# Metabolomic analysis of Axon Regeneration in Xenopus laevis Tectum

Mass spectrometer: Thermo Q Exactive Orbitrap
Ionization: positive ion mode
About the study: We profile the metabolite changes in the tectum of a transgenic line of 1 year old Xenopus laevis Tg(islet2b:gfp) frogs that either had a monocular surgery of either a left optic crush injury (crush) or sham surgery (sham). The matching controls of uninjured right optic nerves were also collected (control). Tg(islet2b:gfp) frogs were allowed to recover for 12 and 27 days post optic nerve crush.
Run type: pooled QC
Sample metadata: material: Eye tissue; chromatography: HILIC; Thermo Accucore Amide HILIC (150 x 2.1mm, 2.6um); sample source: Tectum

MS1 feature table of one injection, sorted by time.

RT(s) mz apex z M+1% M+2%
92 634.4507 5.7e4 - - -
93 440.4088 7.6e5 1 24 -
93 532.3830 7.2e5 1 29 -
93 155.1444 6.8e5 - - -
93 328.2323 6.8e5 1 14 -
93 132.1019 6.4e5 - - -
93 566.3441 6.2e5 1 34 39
93 437.2347 5.9e5 1 21 -
93 273.1668 5.6e5 - - -
93 141.1385 5.3e5 - - -
93 208.1176 4.9e5 - - -
93 153.1385 4.3e5 - - -
93 283.1747 4.2e5 - - -
93 318.2786 4.0e5 1 24 -
93 132.0031 3.8e5 - - -
93 233.0782 3.7e5 - - -
93 462.3485 3.6e5 1 38 -
93 468.4401 3.4e5 - - -
93 497.2347 3.3e5 - - -
93 340.3204 3.2e5 - - -
93 179.0635 3.2e5 - - -
93 313.3206 3.0e5 1 22 -
93 270.2787 2.9e5 - - -
93 478.2920 2.8e5 - - -
93 348.3253 2.8e5 1 35 -
93 277.1134 2.7e5 - - -
93 271.2739 2.5e5 - - -
93 299.3053 2.4e5 - - -
93 121.9745 2.3e5 - - -
93 202.1798 2.3e5 - - -
93 137.0457 2.2e5 - - -
93 356.3152 2.0e5 - - -
93 193.1811 2.0e5 - - -
93 150.1276 2.0e5 - - -
93 268.2112 2.0e5 - - -
93 338.2601 1.9e5 - - -
93 468.3884 1.9e5 - - -
93 685.3911 1.8e5 - - -
93 299.1207 1.8e5 - - -
93 219.0948 1.8e5 - - -
93 188.1643 1.7e5 - - -
93 215.1251 1.7e5 - - -
93 400.3048 1.6e5 - - -
93 173.0783 1.6e5 - - -
93 352.1817 1.6e5 - - -
93 337.1457 1.5e5 - - -
93 394.3519 1.5e5 - - -
93 148.0966 1.5e5 - - -
93 424.3622 1.5e5 - - -
93 172.9796 1.4e5 - - -
93 204.0588 1.4e5 - - -
93 156.0419 1.4e5 - - -
93 312.3619 1.3e5 - - -
93 461.2716 1.2e5 - - -
93 231.1270 1.2e5 - - -
93 252.1438 1.2e5 - - -
93 172.1694 1.2e5 - - -
93 136.0617 1.2e5 - - -
93 472.2741 1.1e5 - - -
93 165.1385 1.1e5 - - -
93 230.2475 1.1e5 - - -
93 240.9667 1.1e5 - - -
93 136.1120 1.0e5 - - -
93 371.0914 1.0e5 - - -
93 386.2374 1.0e5 - - -
93 449.3477 1.0e5 - - -
93 313.1979 1.0e5 - - -
93 331.2084 9.4e4 - - -
93 503.3335 9.1e4 - - -
93 206.1021 9.1e4 - - -
93 314.2165 9.1e4 - - -
93 168.0652 9.0e4 - - -
93 280.1905 8.6e4 - - -
93 148.9932 8.5e4 - - -
93 138.1219 8.3e4 - - -
93 472.3623 8.2e4 - - -
93 172.1330 8.1e4 - - -
93 169.1698 8.1e4 - - -
93 452.3208 7.8e4 - - -
93 296.2428 7.7e4 - - -
93 242.2474 7.7e4 - - -
93 334.2864 7.5e4 - - -
93 358.3308 7.1e4 - - -
93 200.2371 7.0e4 - - -
93 159.1127 6.4e4 - - -
93 210.1332 6.0e4 - - -
93 226.9510 6.0e4 - - -
93 352.3051 5.8e4 - - -
93 477.2298 5.6e4 - - -
93 390.3357 5.5e4 - - -
94 104.1052 9.5e4 - - -
94 840.5653 6.4e4 - - -
94 578.3366 5.7e4 - - -
95 610.3700 8.1e5 1 26 -
95 654.3960 6.5e5 1 40 34
95 664.4612 5.8e5 1 43 -
95 460.3099 4.9e5 - - -
95 698.4222 4.7e5 - - -
95 372.2582 4.5e5 - - -
95 416.2841 4.5e5 1 18 -
95 708.4870 3.9e5 1 44 -
95 570.4560 3.2e5 1 25 -
95 504.3361 3.0e5 - - -
95 742.4483 2.9e5 1 48 29
95 700.4183 2.5e5 - - -
95 354.1476 2.5e5 - - -
95 512.4143 2.5e5 1 33 -
95 786.4745 2.5e5 1 56 -
95 752.5134 2.4e5 1 42 -
95 542.4247 2.3e5 - - -
95 608.3832 2.2e5 - - -
95 556.4404 2.0e5 1 39 -
95 478.3105 2.0e5 - - -
95 600.4665 1.8e5 - - -
95 284.3247 1.8e5 - - -
95 528.4090 1.8e5 - - -
95 796.5395 1.5e5 1 43 -
95 658.5082 1.2e5 - - -
95 702.4981 1.2e5 - - -
95 630.4769 1.1e5 - - -
95 572.4353 1.1e5 - - -
95 688.5188 1.1e5 - - -
95 652.4095 1.0e5 - - -
95 527.4332 1.0e5 - - -
95 658.4712 8.3e4 - - -
95 517.3033 8.3e4 - - -
95 790.5499 8.3e4 - - -
95 614.4452 8.2e4 - - -
95 616.4609 8.2e4 - - -
95 490.2844 8.1e4 - - -
95 474.2898 7.8e4 - - -
95 746.5243 7.7e4 - - -
95 674.5028 6.6e4 - - -
95 622.3622 6.1e4 - - -
95 534.3100 5.3e4 - - -
95 525.3180 5.1e4 - - -
100 106.0458 2.6e5 - - -
103 268.2110 8.0e5 - - -
103 604.3521 7.9e5 1 28 -
103 273.1664 7.8e5 - - -
103 299.3049 7.7e5 - - -
103 123.0552 7.6e5 - - -
103 132.1017 7.4e5 - - -
103 421.3160 7.4e5 1 29 -
103 560.3262 7.4e5 1 26 -
103 478.2917 7.2e5 1 18 29
103 353.1443 7.1e5 1 22 -
103 277.1041 6.9e5 - - -
103 437.2345 6.9e5 1 23 -
103 416.2266 6.9e5 1 17 -
103 326.3772 6.8e5 1 21 -
103 481.2606 6.7e5 - - -
103 308.2422 6.6e5 1 15 -
103 318.2783 6.6e5 1 20 -
103 258.2784 6.2e5 - - -
103 348.3250 5.9e5 1 27 35
103 173.1070 5.6e5 - - -
103 285.2893 5.6e5 - - -
103 179.0633 5.6e5 - - -
103 182.1900 5.3e5 - - -
103 283.1744 5.1e5 - - -
103 430.2424 5.0e5 - - -
103 144.9818 4.9e5 - - -
103 196.2055 4.9e5 - - -
103 434.2656 4.9e5 - - -
103 116.1070 4.8e5 - - -
103 270.2784 4.7e5 - - -
103 366.2912 4.7e5 - - -
103 202.1796 4.6e5 - - -
103 337.1454 4.6e5 - - -
103 153.1383 4.5e5 - - -
103 516.3001 4.5e5 1 20 -
103 312.2887 4.4e5 - - -
103 148.0964 4.4e5 - - -
103 168.0651 4.4e5 - - -
103 400.3046 4.3e5 - - -
103 340.3200 4.3e5 - - -
103 708.4869 4.2e5 1 35 -
103 242.2835 4.2e5 - - -
103 368.3512 4.1e5 - - -
103 155.1441 4.0e5 - - -
103 483.1639 4.0e5 1 32 -
103 372.2581 4.0e5 - - -
103 137.0455 3.8e5 - - -
103 119.1179 3.8e5 - - -
103 296.2423 3.7e5 - - -
103 296.2938 3.6e5 - - -
103 270.3147 3.6e5 - - -
103 219.0945 3.5e5 - - -
103 368.4240 3.4e5 - - -
103 132.0030 3.4e5 - - -
103 338.2599 3.4e5 - - -
103 158.1536 3.3e5 - - -
103 285.3272 3.3e5 - - -
103 416.2841 3.3e5 - - -
103 277.1133 3.2e5 - - -
103 277.0768 3.2e5 - - -
103 424.3620 2.9e5 - - -
103 399.2494 2.9e5 - - -
103 160.1328 2.8e5 - - -
